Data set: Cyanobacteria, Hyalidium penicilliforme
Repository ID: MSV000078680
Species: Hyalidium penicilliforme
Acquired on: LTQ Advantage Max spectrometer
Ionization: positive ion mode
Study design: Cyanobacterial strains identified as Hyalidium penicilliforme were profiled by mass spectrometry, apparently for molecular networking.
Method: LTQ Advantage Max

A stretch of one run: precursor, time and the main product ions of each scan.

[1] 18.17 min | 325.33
[111.039, 3%] [132.986, 5%] [163.186, 9%] [166.906, 5%] [169.215, 3%] [173.057, 24%] [177.080, 8%] [179.013, 10%] [189.034, 8%] [191.157, 10%] [197.183, 27%] [205.065, 4%] [210.992, 4%] [217.119, 7%] [233.235, 9%] [255.254, 20%] [260.301, 9%] [265.132, 8%] [267.061, 3%] [270.204, 12%] [271.264, 20%] [273.089, 4%] [279.337, 9%] [283.138, 13%] [289.292, 12%] [293.268, 5%] [296.967, 9%] [307.196, 100%] [308.175, 3%]

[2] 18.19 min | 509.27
[146.074, 21%] [163.168, 17%] [177.092, 5%] [233.228, 7%] [364.071, 100%] [378.120, 48%]

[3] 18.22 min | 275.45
[91.034, 14%] [93.023, 8%] [94.989, 5%] [104.998, 13%] [107.063, 6%] [109.029, 4%] [117.069, 4%] [118.991, 17%] [121.051, 7%] [130.983, 9%] [133.156, 23%] [135.086, 4%] [141.107, 4%] [145.016, 31%] [147.123, 43%] [156.981, 15%] [159.154, 43%] [161.121, 31%] [169.025, 14%] [171.120, 9%] [173.125, 36%] [175.003, 7%] [181.043, 10%] [183.021, 22%] [187.107, 17%] [191.087, 7%] [197.150, 12%] [200.823, 4%] [205.045, 11%] [213.209, 18%] [215.108, 16%] [219.098, 17%] [229.291, 17%] [239.262, 41%] [257.096, 100%] [258.217, 8%]

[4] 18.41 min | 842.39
[357.376, 6%] [431.249, 4%] [479.050, 3%] [486.191, 4%] [497.315, 10%] [555.337, 4%] [582.652, 4%] [592.008, 3%] [639.772, 4%] [640.447, 22%] [647.367, 21%] [657.640, 11%] [658.429, 34%] [663.345, 13%] [681.232, 14%] [729.202, 10%] [814.442, 20%] [824.312, 100%]

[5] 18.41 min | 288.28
[82.890, 15%] [94.996, 12%] [99.980, 8%] [109.081, 8%] [112.005, 3%] [168.091, 79%] [169.131, 4%] [175.051, 6%] [176.967, 6%] [202.968, 5%] [206.117, 100%] [270.197, 5%]

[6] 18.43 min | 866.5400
[779.652, 20%] [780.539, 100%] [781.496, 25%] [782.591, 4%] [795.370, 7%]

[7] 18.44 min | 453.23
[221.086, 100%] [227.131, 5%] [319.141, 39%] [337.190, 3%] [435.151, 18%]

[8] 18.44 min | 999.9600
[404.911, 7%] [586.831, 10%] [608.490, 8%] [621.641, 34%] [625.237, 10%] [659.548, 100%] [660.552, 54%] [686.085, 7%] [704.467, 19%] [705.353, 7%] [727.689, 24%] [744.446, 18%] [774.225, 6%] [779.569, 18%] [803.309, 6%] [819.948, 11%] [833.196, 8%] [838.188, 13%] [855.647, 9%] [879.840, 15%] [880.737, 5%] [881.891, 17%] [883.853, 13%] [889.704, 25%] [901.572, 22%] [907.537, 10%] [924.276, 13%] [925.816, 11%] [961.328, 15%] [962.677, 20%] [963.848, 47%] [964.719, 31%] [967.416, 12%] [968.345, 32%] [972.718, 18%] [982.375, 50%]

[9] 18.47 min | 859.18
[327.370, 15%] [351.073, 53%] [371.428, 18%] [448.263, 24%] [456.734, 15%] [495.373, 15%] [502.326, 15%] [505.481, 41%] [552.465, 25%] [584.334, 28%] [586.609, 33%] [591.533, 26%] [598.277, 30%] [663.905, 20%] [712.938, 30%] [722.310, 100%] [742.578, 23%] [744.826, 46%] [752.129, 19%] [757.255, 24%] [758.668, 54%] [762.402, 34%] [769.354, 27%] [775.366, 23%] [778.899, 33%] [789.508, 19%] [799.552, 36%] [809.389, 25%] [821.296, 24%] [821.922, 28%] [823.509, 14%] [826.722, 16%] [827.666, 75%] [840.519, 19%] [841.383, 27%] [842.069, 15%]

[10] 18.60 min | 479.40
[253.133, 3%] [327.288, 9%] [333.262, 3%] [341.147, 28%] [359.210, 7%] [379.270, 26%] [380.154, 4%] [461.217, 100%] [462.176, 9%]

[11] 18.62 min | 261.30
[82.939, 4%] [85.025, 27%] [94.939, 13%] [104.998, 3%] [113.063, 54%] [114.882, 17%] [118.947, 6%] [120.935, 7%] [122.890, 4%] [132.978, 5%] [137.045, 10%] [147.065, 69%] [149.143, 9%] [155.093, 7%] [161.151, 16%] [168.928, 5%] [173.049, 22%] [179.150, 6%] [180.949, 5%] [185.154, 6%] [187.132, 18%] [191.002, 8%] [196.991, 4%] [199.116, 11%] [201.075, 32%] [203.235, 15%] [205.150, 15%] [215.191, 30%] [225.214, 27%] [243.165, 100%] [244.299, 3%] [245.810, 5%]

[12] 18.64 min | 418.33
[166.117, 25%] [180.171, 10%] [202.019, 7%] [224.049, 100%] [225.075, 8%] [246.064, 9%] [348.255, 5%] [374.173, 12%]

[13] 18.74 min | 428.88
[138.871, 3%] [150.176, 6%] [160.171, 3%] [163.001, 19%] [164.012, 4%] [167.117, 8%] [172.152, 5%] [173.075, 4%] [189.020, 3%] [218.150, 37%] [235.059, 8%] [271.232, 8%] [293.327, 100%] [295.858, 4%] [299.259, 7%] [302.219, 12%] [311.222, 4%] [315.323, 34%] [317.023, 27%] [319.368, 4%] [325.271, 11%] [341.705, 11%] [345.313, 12%] [347.271, 10%] [356.232, 23%] [358.904, 9%] [368.385, 12%] [369.150, 7%] [371.147, 31%] [383.156, 7%] [385.240, 7%] [396.247, 3%] [397.344, 32%] [401.901, 26%] [410.303, 11%] [411.303, 29%]

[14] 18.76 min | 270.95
[95.064, 14%] [102.017, 3%] [109.030, 10%] [121.104, 14%] [130.039, 8%] [159.145, 16%] [161.154, 22%] [163.180, 4%] [171.005, 8%] [176.997, 4%] [183.171, 6%] [187.064, 19%] [187.998, 6%] [194.060, 5%] [197.004, 10%] [201.224, 100%] [215.189, 51%] [243.172, 47%] [253.289, 37%] [256.103, 6%]

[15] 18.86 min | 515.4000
[170.168, 4%] [185.028, 36%] [188.226, 10%] [189.043, 8%] [203.072, 78%] [204.234, 9%] [259.117, 100%] [260.258, 6%] [276.282, 4%] [331.199, 4%] [353.155, 14%] [354.189, 6%] [367.245, 5%] [378.886, 8%] [380.401, 5%] [401.041, 6%] [421.218, 3%] [428.332, 18%] [429.795, 14%] [435.154, 6%] [437.688, 4%] [440.033, 5%] [452.137, 3%] [455.700, 6%] [456.983, 7%] [460.424, 4%] [477.795, 5%] [485.757, 13%] [491.779, 12%] [492.937, 20%] [493.854, 10%] [494.869, 7%] [497.259, 22%] [499.359, 7%] [503.654, 13%] [504.471, 7%]

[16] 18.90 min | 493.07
[159.037, 4%] [207.000, 3%] [341.281, 28%] [359.281, 11%] [393.301, 50%] [456.463, 5%] [475.334, 100%]

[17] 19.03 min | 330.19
[222.245, 5%] [232.269, 14%] [258.206, 23%] [312.244, 100%]

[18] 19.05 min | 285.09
[84.914, 5%] [88.012, 68%] [89.018, 4%] [102.060, 28%] [109.075, 7%] [120.935, 10%] [144.934, 3%] [159.037, 21%] [160.090, 18%] [177.072, 17%] [187.122, 3%] [214.112, 4%] [215.180, 10%] [217.209, 10%] [219.107, 3%] [225.099, 6%] [227.234, 4%] [228.199, 12%] [229.153, 8%] [235.052, 20%] [239.208, 5%] [243.175, 5%] [252.300, 3%] [253.025, 21%] [254.175, 4%] [257.099, 12%] [267.078, 82%] [270.265, 69%] [270.997, 100%]

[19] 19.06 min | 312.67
[94.897, 4%] [108.983, 4%] [111.009, 7%] [121.136, 4%] [128.107, 4%] [149.042, 9%] [166.178, 20%] [177.154, 8%] [194.213, 34%] [230.219, 100%] [257.242, 6%] [276.076, 14%] [294.256, 4%]

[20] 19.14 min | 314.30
[93.116, 3%] [99.935, 4%] [111.029, 32%] [121.080, 3%] [128.097, 29%] [149.054, 75%] [150.172, 3%] [166.081, 100%] [167.120, 5%] [168.073, 4%] [177.158, 10%] [194.217, 31%] [204.060, 4%] [232.112, 59%] [276.248, 90%] [278.183, 19%]

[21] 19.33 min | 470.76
[151.080, 12%] [166.199, 17%] [195.178, 29%] [197.998, 20%] [210.816, 18%] [221.253, 14%] [259.263, 11%] [271.147, 24%] [334.935, 12%] [349.769, 24%] [357.320, 16%] [360.172, 17%] [368.246, 47%] [370.261, 9%] [371.155, 13%] [378.813, 22%] [387.689, 14%] [388.725, 11%] [392.885, 8%] [399.099, 9%] [413.131, 33%] [415.324, 26%] [419.119, 16%] [427.426, 24%] [438.480, 27%] [439.371, 19%] [441.238, 16%] [442.351, 92%] [443.401, 54%] [451.075, 19%] [451.812, 19%] [452.499, 100%] [453.498, 46%] [456.055, 12%] [461.180, 12%] [468.394, 9%]

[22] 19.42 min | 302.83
[109.075, 16%] [117.069, 5%] [123.019, 3%] [134.868, 4%] [146.022, 5%] [161.016, 10%] [162.978, 5%] [177.077, 5%] [179.005, 3%] [183.017, 6%] [184.237, 4%] [185.050, 20%] [187.985, 6%] [191.131, 4%] [199.141, 4%] [200.006, 3%] [201.238, 3%] [202.990, 9%] [209.150, 4%] [213.109, 10%] [215.163, 10%] [219.109, 3%] [221.135, 4%] [225.189, 5%] [228.279, 5%] [229.154, 7%] [231.815, 15%] [239.035, 13%] [243.261, 12%] [246.984, 4%] [257.112, 26%] [261.117, 12%] [275.001, 6%] [285.233, 100%]

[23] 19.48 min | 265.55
[79.010, 10%] [80.924, 18%] [93.009, 14%] [94.916, 13%] [98.955, 53%] [105.139, 10%] [106.961, 8%] [109.057, 29%] [110.996, 19%] [121.122, 15%] [131.004, 47%] [132.979, 100%] [134.996, 15%] [137.015, 15%] [147.047, 57%] [149.055, 24%] [150.912, 24%] [153.041, 10%] [155.112, 10%] [155.871, 49%] [158.920, 15%] [163.077, 21%] [165.033, 11%] [172.953, 23%] [191.152, 10%] [208.947, 10%] [219.144, 20%] [223.038, 12%] [227.828, 8%] [229.132, 81%] [235.109, 12%] [237.223, 12%] [247.312, 78%] [250.191, 8%] [250.946, 11%] [257.239, 28%]

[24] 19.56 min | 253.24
[98.935, 4%] [109.005, 7%] [111.004, 4%] [121.152, 6%] [132.933, 6%] [137.050, 10%] [140.998, 7%] [146.994, 4%] [149.116, 6%] [151.128, 7%] [165.196, 6%] [167.194, 3%] [171.113, 6%] [175.004, 4%] [177.044, 5%] [178.874, 4%] [195.116, 4%] [196.883, 16%] [209.139, 4%] [211.207, 8%] [217.181, 67%] [220.801, 3%] [225.211, 86%] [235.049, 100%]

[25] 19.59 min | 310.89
[106.862, 3%] [109.061, 5%] [111.040, 13%] [119.032, 3%] [121.099, 4%] [122.962, 3%] [125.084, 12%] [135.128, 3%] [137.908, 3%] [143.135, 4%] [149.075, 11%] [161.141, 5%] [163.105, 6%] [167.038, 3%] [176.856, 4%] [189.051, 8%] [197.029, 9%] [198.220, 17%] [205.225, 6%] [208.230, 4%] [212.035, 5%] [226.278, 19%] [227.805, 4%] [238.222, 4%] [239.234, 6%] [253.097, 8%] [254.801, 4%] [257.782, 7%] [266.983, 4%] [268.082, 5%] [275.108, 48%] [276.181, 10%] [289.801, 4%] [293.182, 100%] [294.300, 23%]

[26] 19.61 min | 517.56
[199.072, 44%] [204.245, 5%] [221.119, 25%] [236.066, 9%] [261.137, 25%] [306.371, 4%] [319.057, 20%] [329.333, 11%] [332.315, 9%] [341.381, 100%] [349.202, 50%] [352.216, 6%] [354.976, 5%] [357.381, 22%] [363.344, 5%] [371.230, 10%] [380.923, 7%] [381.752, 4%] [401.338, 8%] [409.216, 5%] [417.296, 12%] [424.908, 6%] [457.394, 67%] [458.497, 17%] [461.071, 12%] [469.225, 7%] [474.578, 11%] [479.670, 4%] [482.098, 4%] [485.480, 10%] [488.248, 4%] [489.942, 7%] [495.229, 4%] [499.322, 44%] [500.349, 13%] [508.952, 17%]

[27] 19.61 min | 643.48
[387.173, 21%] [497.343, 100%] [498.403, 21%]

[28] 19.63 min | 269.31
[87.988, 5%] [105.143, 18%] [109.133, 8%] [117.072, 24%] [126.983, 15%] [143.142, 11%] [147.076, 24%] [148.923, 14%] [157.072, 45%] [159.118, 38%] [161.106, 36%] [170.832, 20%] [173.213, 73%] [177.131, 61%] [178.202, 11%] [181.230, 17%] [183.066, 7%] [185.234, 62%] [187.033, 15%] [193.913, 10%] [194.975, 7%] [196.930, 34%] [199.197, 100%] [204.970, 15%] [209.061, 25%] [210.150, 21%] [219.241, 19%] [226.063, 8%] [228.177, 34%] [234.273, 6%] [235.106, 20%] [237.158, 100%] [241.092, 43%] [251.170, 62%] [252.043, 20%]

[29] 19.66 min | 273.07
[94.978, 3%] [124.881, 6%] [135.093, 5%] [147.105, 4%] [157.007, 11%] [158.976, 20%] [171.078, 17%] [173.827, 4%] [176.983, 6%] [185.182, 11%] [187.131, 32%] [188.888, 4%] [195.137, 11%] [199.245, 14%] [204.801, 7%] [209.054, 3%] [211.124, 10%] [213.086, 16%] [215.096, 19%] [217.135, 23%] [222.076, 3%] [227.138, 8%] [231.100, 16%] [234.937, 5%] [237.251, 21%] [245.217, 8%] [255.157, 100%] [257.323, 7%] [259.004, 18%]

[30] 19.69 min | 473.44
[191.222, 8%] [221.190, 100%] [244.119, 3%] [248.254, 3%] [261.110, 5%] [277.216, 16%] [288.125, 3%] [303.000, 16%] [305.300, 9%] [307.311, 4%] [319.219, 4%] [320.699, 4%] [339.140, 8%] [345.155, 7%] [352.883, 6%] [356.962, 6%] [363.450, 5%] [367.078, 3%] [389.263, 5%] [401.751, 7%] [412.742, 4%] [413.405, 4%] [431.237, 4%] [437.409, 19%] [446.031, 8%] [455.250, 42%] [456.498, 3%] [458.062, 4%]

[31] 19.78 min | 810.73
[347.250, 9%] [465.339, 5%] [475.317, 8%] [508.312, 6%] [521.450, 5%] [523.399, 9%] [528.555, 5%] [539.221, 14%] [548.427, 5%] [553.390, 7%] [557.407, 7%] [567.436, 6%] [584.125, 7%] [585.447, 61%] [600.429, 12%] [618.982, 6%] [627.606, 6%] [633.208, 7%] [642.583, 7%] [648.593, 9%] [649.799, 6%] [656.670, 6%] [668.154, 26%] [697.208, 6%] [727.983, 100%] [729.103, 15%] [729.966, 7%] [731.177, 9%] [742.333, 5%] [773.687, 23%] [775.521, 17%] [778.021, 8%] [779.502, 27%] [792.354, 19%] [793.368, 20%] [796.855, 5%]

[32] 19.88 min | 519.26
[221.114, 100%] [277.115, 4%] [306.163, 3%] [311.166, 11%] [317.284, 6%] [385.110, 3%] [399.152, 4%] [419.149, 4%] [483.140, 3%] [501.025, 31%]

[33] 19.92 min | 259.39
[97.083, 4%] [107.017, 8%] [119.111, 21%] [121.061, 8%] [133.159, 13%] [142.846, 8%] [145.099, 7%] [147.032, 18%] [147.928, 5%] [159.203, 36%] [161.174, 14%] [171.182, 44%] [174.945, 97%] [177.130, 5%] [179.178, 10%] [183.011, 9%] [201.138, 58%] [202.864, 10%] [213.093, 12%] [215.222, 15%] [241.236, 100%] [244.001, 27%]

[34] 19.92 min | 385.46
[152.019, 5%] [221.257, 4%] [243.150, 9%] [249.803, 7%] [259.049, 4%] [273.107, 34%] [274.119, 19%] [281.098, 9%] [284.277, 31%] [285.334, 17%] [286.991, 7%] [288.148, 18%] [293.300, 7%] [298.319, 4%] [311.257, 4%] [315.231, 7%] [323.322, 4%] [324.318, 100%] [325.214, 21%] [329.126, 8%] [334.376, 6%] [339.281, 8%] [341.255, 10%] [345.265, 6%] [349.018, 17%] [350.169, 9%] [353.084, 22%] [353.759, 14%] [356.296, 21%] [358.281, 10%] [367.080, 26%] [368.800, 4%] [370.351, 14%] [371.408, 21%]

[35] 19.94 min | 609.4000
[515.353, 3%] [531.347, 24%] [532.378, 6%] [559.290, 10%] [560.346, 3%] [563.327, 3%] [577.302, 8%] [591.250, 100%] [592.243, 25%]

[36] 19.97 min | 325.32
[107.032, 6%] [109.027, 4%] [126.886, 7%] [145.122, 18%] [173.129, 7%] [184.982, 7%] [198.160, 4%] [199.098, 4%] [205.137, 4%] [217.107, 6%] [225.106, 3%] [253.153, 5%] [258.278, 37%] [259.112, 12%] [263.158, 5%] [275.279, 15%] [289.245, 6%] [290.716, 12%] [293.250, 18%] [294.876, 94%] [301.805, 100%] [307.230, 48%] [310.239, 16%] [311.117, 5%]

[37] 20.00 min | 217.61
[80.979, 12%] [91.063, 4%] [93.092, 7%] [95.011, 17%] [104.915, 19%] [107.028, 10%] [109.138, 16%] [118.969, 34%] [121.062, 20%] [123.123, 11%] [133.000, 57%] [135.111, 21%] [137.138, 4%] [146.997, 100%] [148.096, 7%] [149.137, 4%] [161.139, 98%] [162.134, 5%] [175.081, 59%] [176.123, 6%] [189.040, 22%]

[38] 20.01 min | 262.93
[86.886, 4%] [94.923, 10%] [99.970, 9%] [112.901, 5%] [133.096, 13%] [134.931, 7%] [139.122, 5%] [146.109, 100%] [147.068, 16%] [153.175, 4%] [161.070, 8%] [167.995, 7%] [174.977, 5%] [193.204, 9%] [203.173, 3%] [204.015, 4%] [205.082, 11%] [206.149, 5%] [207.197, 9%] [220.221, 24%] [231.121, 5%] [233.782, 6%] [244.241, 4%] [245.216, 34%]

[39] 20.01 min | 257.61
[86.093, 9%] [88.055, 100%] [88.953, 24%] [101.930, 30%] [115.938, 6%] [130.949, 3%] [133.074, 3%] [137.897, 9%] [153.148, 3%] [155.978, 6%] [157.057, 13%] [157.980, 8%] [159.079, 6%] [160.028, 8%] [167.074, 10%] [173.086, 8%] [187.051, 17%] [200.091, 6%] [201.113, 42%] [203.005, 3%] [207.242, 8%] [212.996, 13%] [215.251, 15%] [228.119, 8%] [229.138, 20%] [230.273, 24%] [239.002, 32%] [240.298, 29%]

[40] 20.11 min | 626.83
[223.083, 4%] [351.336, 16%] [388.032, 6%] [392.164, 3%] [413.484, 3%] [430.959, 4%] [487.371, 11%] [493.951, 7%] [497.407, 4%] [504.314, 10%] [521.876, 11%] [522.481, 13%] [523.336, 4%] [528.453, 13%] [538.165, 5%] [539.369, 93%] [540.257, 20%] [553.643, 6%] [554.557, 7%] [563.209, 10%] [566.281, 49%] [567.465, 21%] [568.464, 4%] [576.050, 7%] [580.305, 15%] [581.144, 5%] [582.354, 70%] [583.159, 8%] [584.208, 5%] [594.343, 10%] [595.612, 9%] [597.871, 7%] [599.414, 5%] [607.754, 11%] [608.355, 100%] [609.447, 48%]
